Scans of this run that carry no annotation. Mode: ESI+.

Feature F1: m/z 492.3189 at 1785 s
strong (>30%): 270.251 436.274 474.430 475.291
medium (5-30%): 233.154 286.231 288.236 435.254 447.450 456.419 476.004
weak (<5%): 473.402

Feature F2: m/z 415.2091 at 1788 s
strong (>30%): 119.048 270.253
medium (5-30%): 126.982 133.023 171.107 271.227 277.078 295.085 397.290
weak (<5%): 91.125 172.081 247.084 259.055 279.150

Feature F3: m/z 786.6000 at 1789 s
strong (>30%): 183.982 601.489 768.540
medium (5-30%): 522.325 645.515 769.453
weak (<5%): 184.824 475.350 504.354 520.399 629.592 632.577 649.500

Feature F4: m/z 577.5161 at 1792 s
strong (>30%): 265.219 577.509
medium (5-30%): 239.177 247.180 321.241 503.478 559.451
weak (<5%): 121.118 123.058 135.098 137.085 149.090 151.092 163.073 165.179 219.146 221.168 237.184 267.192 293.212 297.248 303.278 313.248 341.289 521.347 541.453 560.392 569.066

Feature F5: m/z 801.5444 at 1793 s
strong (>30%): 219.074 784.481
medium (5-30%): 183.970 203.041 728.355 783.653
weak (<5%): 560.082 580.358 581.362 616.581 621.382 765.587 782.659

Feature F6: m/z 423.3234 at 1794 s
strong (>30%): 367.224 405.263 408.249
medium (5-30%): 311.212 339.227 353.244 387.315 395.348 406.312
weak (<5%): 325.224 349.275 357.337 365.276 377.342

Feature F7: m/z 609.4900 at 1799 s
strong (>30%): 298.307 299.313 609.487
medium (5-30%): 337.205 590.530 591.500
weak (<5%): 371.038 553.359

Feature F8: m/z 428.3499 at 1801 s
strong (>30%): 288.236 309.234 311.260 318.845 340.972 372.220 410.332 411.253 428.347
medium (5-30%): 165.061 233.090 234.153 270.284 285.127 298.255 299.093 316.247 328.287 354.344 355.196 359.036 369.310 371.258 373.184 382.417 400.287 409.323 419.272

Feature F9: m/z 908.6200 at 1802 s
strong (>30%): 648.519 890.529 908.622
medium (5-30%): 282.947 286.884 570.410 607.548 625.691 626.563 628.583 647.542 649.631 650.654 709.690 712.662 852.520 862.660 870.698 872.717 873.747 879.576 880.707 891.616
weak (<5%): 184.049 563.598 723.607 779.241 821.635

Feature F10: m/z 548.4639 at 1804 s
strong (>30%): 270.216 548.468
medium (5-30%): 219.118 305.169 492.382 530.452
weak (<5%): 254.237 270.839 531.437

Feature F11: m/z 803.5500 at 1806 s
strong (>30%): 183.986 219.093 220.086 604.527 618.556 785.571 786.463
medium (5-30%): 185.055 203.045 204.137 221.072 339.260 385.232 524.420 603.535 617.372 649.586 729.316 730.385 784.674
weak (<5%): 561.316 562.172 594.411 662.510 674.373 743.515 767.489 769.599

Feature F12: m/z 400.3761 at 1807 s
strong (>30%): 129.063 298.291 400.374
medium (5-30%): 311.274 344.245 345.166 382.293

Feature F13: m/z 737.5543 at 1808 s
strong (>30%): 183.999 719.477
medium (5-30%): 185.073 263.275 301.277 397.119 453.232 455.257 471.147 475.322 478.355 482.326 483.341 495.530 496.396 497.340 552.499 583.532 596.479 601.575 639.577 661.526 681.539 691.499 701.529 702.544 707.547 720.409

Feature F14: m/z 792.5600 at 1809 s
strong (>30%): 607.601
medium (5-30%): 605.586 606.623 774.605
weak (<5%): 184.045

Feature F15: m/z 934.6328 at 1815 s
strong (>30%): 674.524 749.340
medium (5-30%): 283.043 286.952 489.230 673.679 675.519 692.734 693.380 731.482 787.564 805.411 843.620 869.508 878.788 899.577 916.668 917.730
weak (<5%): 527.370 605.729 646.491 676.694 691.528 737.593 748.158 847.335 861.610 921.144

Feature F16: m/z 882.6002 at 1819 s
strong (>30%): 621.545 622.560 795.585 864.575
medium (5-30%): 184.117 282.979 284.031 287.124 600.526 623.503 640.489 641.527 683.537 697.559 779.469 784.626 796.622 822.708 823.914 824.820 826.498 836.593 846.510 847.778 854.657 865.607 873.691
weak (<5%): 598.358

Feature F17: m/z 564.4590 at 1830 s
strong (>30%): 270.222 508.400
medium (5-30%): 265.097 528.323 546.429
weak (<5%): 221.063 254.241 270.836 321.162

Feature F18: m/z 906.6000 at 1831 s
strong (>30%): 646.537 888.584
medium (5-30%): 184.061 282.945 499.509 522.425 546.558 605.639 607.508 608.708 610.568 621.252 623.973 624.704 645.610 650.250 821.566 846.684 847.621 850.629 855.706 860.680 862.556 870.693 871.728 877.745 889.726 895.015

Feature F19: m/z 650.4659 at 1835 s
strong (>30%): 183.977 594.319 632.478 650.474
medium (5-30%): 185.053 293.171 339.235 339.983 341.261 367.275 538.259 549.312 576.471 590.384 593.374 595.337 604.441 614.378 615.449 622.587 631.464 633.384
weak (<5%): 213.116 465.337 509.327 539.291 552.283 580.347

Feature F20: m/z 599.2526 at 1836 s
strong (>30%): 313.218 582.112
medium (5-30%): 225.159 339.980 543.315
weak (<5%): 203.132 269.170 580.675

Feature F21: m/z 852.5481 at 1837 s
strong (>30%): 184.001 653.535
medium (5-30%): 667.531 834.586
weak (<5%): 184.802 524.321 551.520 552.592 568.340 577.527 578.521 579.517 652.611 654.146 754.618 833.658 835.437 852.561

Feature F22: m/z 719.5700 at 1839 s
strong (>30%): 184.013 701.536
medium (5-30%): 184.984 463.316 465.312
weak (<5%): 380.181 381.279 578.624 702.638

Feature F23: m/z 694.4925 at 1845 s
strong (>30%): 607.365 638.435
medium (5-30%): 184.000 337.263 676.468 677.470 694.482
weak (<5%): 185.025 186.031 309.236 319.230 355.264 426.172 514.543 540.553 553.499 582.289 607.967 637.435 648.541 659.498 666.485

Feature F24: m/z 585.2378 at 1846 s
strong (>30%): 529.281 568.251
medium (5-30%): 211.120 297.101 298.198 339.920 473.197 528.489 566.487 567.584
weak (<5%): 269.139 325.217

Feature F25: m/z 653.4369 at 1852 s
strong (>30%): 533.352 597.339 635.408
medium (5-30%): 199.073 251.112 259.044 341.265 342.249 365.257 367.283 369.271 515.339 517.339 625.392
weak (<5%): 169.024 171.038 185.144 201.108 229.066 239.205 267.208 277.064 279.060 383.317 541.280 569.296 596.544 636.421

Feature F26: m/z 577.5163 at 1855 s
strong (>30%): 265.207 577.510
medium (5-30%): 239.183 247.188 321.239 503.483 521.365 559.428
weak (<5%): 121.023 123.048 135.022 137.052 149.046 151.065 163.089 165.082 177.138 219.127 221.167 237.153 266.111 267.205 293.247 297.284 303.228 313.247 341.348 560.393

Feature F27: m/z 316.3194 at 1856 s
strong (>30%): 316.316
medium (5-30%): 270.211 298.255
weak (<5%): 106.057 204.132 232.214 256.299 259.175 260.111 285.296 288.273 297.277 299.101

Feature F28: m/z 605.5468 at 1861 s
strong (>30%): 265.178 605.543
medium (5-30%): 247.152 267.194 321.218 341.246 531.517
weak (<5%): 135.025 137.059 149.062 151.058 153.032 163.076 165.083 179.137 249.199 266.189 303.300 323.230 325.249 549.355 587.377

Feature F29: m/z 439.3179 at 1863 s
strong (>30%): 383.175
medium (5-30%): 233.107 327.034 382.326 384.146 420.351 421.289
weak (<5%): 187.098 243.101 299.116 350.311 355.231 369.287 381.326 393.303 395.284 403.353 411.276 422.284

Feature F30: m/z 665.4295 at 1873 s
strong (>30%): 609.328 647.392
medium (5-30%): 591.352 648.042
weak (<5%): 443.237 499.299 553.258

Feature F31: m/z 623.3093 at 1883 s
strong (>30%): 267.199 567.313 606.259
medium (5-30%): 321.967 511.266 605.615
weak (<5%): 249.186 356.983 568.031 606.968

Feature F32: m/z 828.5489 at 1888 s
strong (>30%): 184.012 629.554
medium (5-30%): 628.571 643.569 810.597
weak (<5%): 627.537 809.576

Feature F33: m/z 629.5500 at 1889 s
strong (>30%): 341.266 342.259
medium (5-30%): 271.186 289.173 343.256 345.238 611.496
weak (<5%): 163.070 175.067 189.081 201.095 203.104 267.197 269.146 270.183 327.215 395.285 555.470 573.420

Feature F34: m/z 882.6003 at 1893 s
strong (>30%): 622.502 623.544 795.524 864.724
medium (5-30%): 184.062 282.924 287.006 558.662 600.516 621.551 627.572 683.629 697.514 723.439 779.611 796.708 822.816 823.651 824.648 836.610 846.661 863.992 865.669
weak (<5%): 601.561 752.487 768.617 784.629 854.713

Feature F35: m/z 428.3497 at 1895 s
strong (>30%): 299.001 355.015
medium (5-30%): 243.031 288.252 410.349 411.341
weak (<5%): 185.198 270.238 311.282 318.848 341.069 353.151 353.881 372.251

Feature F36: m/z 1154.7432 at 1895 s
strong (>30%): 745.188 801.206 857.268 913.324
medium (5-30%): 579.161 635.316 691.303 747.461 803.355 859.496 895.500 951.569 969.385
weak (<5%): 619.316 675.327 693.336 731.382 802.174 1007.619 1063.659

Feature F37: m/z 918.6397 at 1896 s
strong (>30%): 565.186 621.222 677.238
medium (5-30%): 399.150 455.233 511.311 621.843 623.445 733.318
weak (<5%): 567.358 619.891 678.036 900.626

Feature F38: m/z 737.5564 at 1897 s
strong (>30%): 183.989 719.492
medium (5-30%): 185.010 263.242 475.303 496.426 497.395 552.500 596.507 601.341 639.513 681.493 701.560 702.590 720.417
weak (<5%): 186.027 301.285 339.294 379.297 380.343 393.223 397.239 455.173 479.520 483.358 578.622 677.374 728.862

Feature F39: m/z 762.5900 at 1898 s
strong (>30%): 184.006 577.517 744.605
medium (5-30%): 184.991 507.437 508.432 762.592
weak (<5%): 186.010 496.355 506.470 563.545 578.160 605.584 621.515

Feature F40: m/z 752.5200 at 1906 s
strong (>30%): 183.993
medium (5-30%): 392.254 497.337 498.353 611.483 734.491
weak (<5%): 184.871 361.235 364.203 389.301 480.410 496.304 654.645 735.544 752.525

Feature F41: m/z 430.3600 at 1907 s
strong (>30%): 300.194 301.117 311.248 356.045 357.113 412.345 413.229
medium (5-30%): 244.181 245.137 318.840 320.892 341.125 341.991 374.241
weak (<5%): 171.078 176.960 208.932 243.226 304.232 312.156 328.267 343.046 360.022 366.370 375.213 384.238 411.348 422.100

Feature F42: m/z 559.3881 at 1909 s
strong (>30%): 503.317
medium (5-30%): 403.204 459.259
weak (<5%): 221.078 241.037 297.108 347.145 353.179 447.245 541.383

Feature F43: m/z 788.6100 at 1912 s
strong (>30%): 603.530
medium (5-30%): 184.013 522.360 770.592
weak (<5%): 604.214

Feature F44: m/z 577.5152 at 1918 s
strong (>30%): 265.200 577.523
medium (5-30%): 195.082 239.170 247.186 321.240 503.452 559.435
weak (<5%): 121.040 123.076 135.050 137.037 139.119 149.064 151.088 163.113 165.095 219.180 221.193 237.238 255.174 267.197 313.240 341.298 521.303 541.436 560.382 568.837

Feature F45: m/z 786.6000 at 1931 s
strong (>30%): 183.986
medium (5-30%): 601.508 645.471 768.569
weak (<5%): 504.289 522.282 529.445 632.587 727.476 767.867 769.482

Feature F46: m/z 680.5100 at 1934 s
strong (>30%): 183.989 184.973
medium (5-30%): 186.000 624.350
weak (<5%): 500.444 662.427

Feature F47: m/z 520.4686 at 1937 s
strong (>30%): 288.226
medium (5-30%): 233.119 264.193 270.205 464.326 502.436 503.323
weak (<5%): 183.967 265.279 271.214 465.343 501.448

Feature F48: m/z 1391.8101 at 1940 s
strong (>30%): 678.624 712.733 713.561 714.603 716.751 717.592 1185.786 1373.464
medium (5-30%): 627.256 680.527 702.755 712.033 728.295 758.843 819.881 1231.998 1256.005 1321.792 1374.210

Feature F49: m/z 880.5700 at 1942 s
strong (>30%): 184.032 862.598
medium (5-30%): 184.976 185.984 681.578 695.607 793.619
weak (<5%): 286.967 551.391 552.495 556.586 569.398 570.433 579.574 605.816 607.667 617.363 621.563 657.488 794.562 806.614 821.676 834.644 863.606

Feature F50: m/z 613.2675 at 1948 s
strong (>30%): 239.183 596.151
medium (5-30%): 339.975 594.934
weak (<5%): 327.326 557.350 596.882

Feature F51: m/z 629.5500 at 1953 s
strong (>30%): 341.276 342.271
medium (5-30%): 267.222 271.212 289.195 343.260 345.244
weak (<5%): 159.104 163.077 175.077 201.118 203.115 270.172 327.218 339.338 395.342 555.542 573.522 611.460 612.460

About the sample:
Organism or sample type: Homo sapiens
MS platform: LTQ Orbitrap Velos
Preparation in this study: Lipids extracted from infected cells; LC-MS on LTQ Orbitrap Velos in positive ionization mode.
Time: 0 h post-infection
Dose: MOI 5
Strain: 2B4
Material: cells
Treatment: icSARS-CoV delta ORF6 mutant infection
Method: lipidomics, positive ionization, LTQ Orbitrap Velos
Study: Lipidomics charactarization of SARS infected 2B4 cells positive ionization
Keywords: proteomics
MassIVE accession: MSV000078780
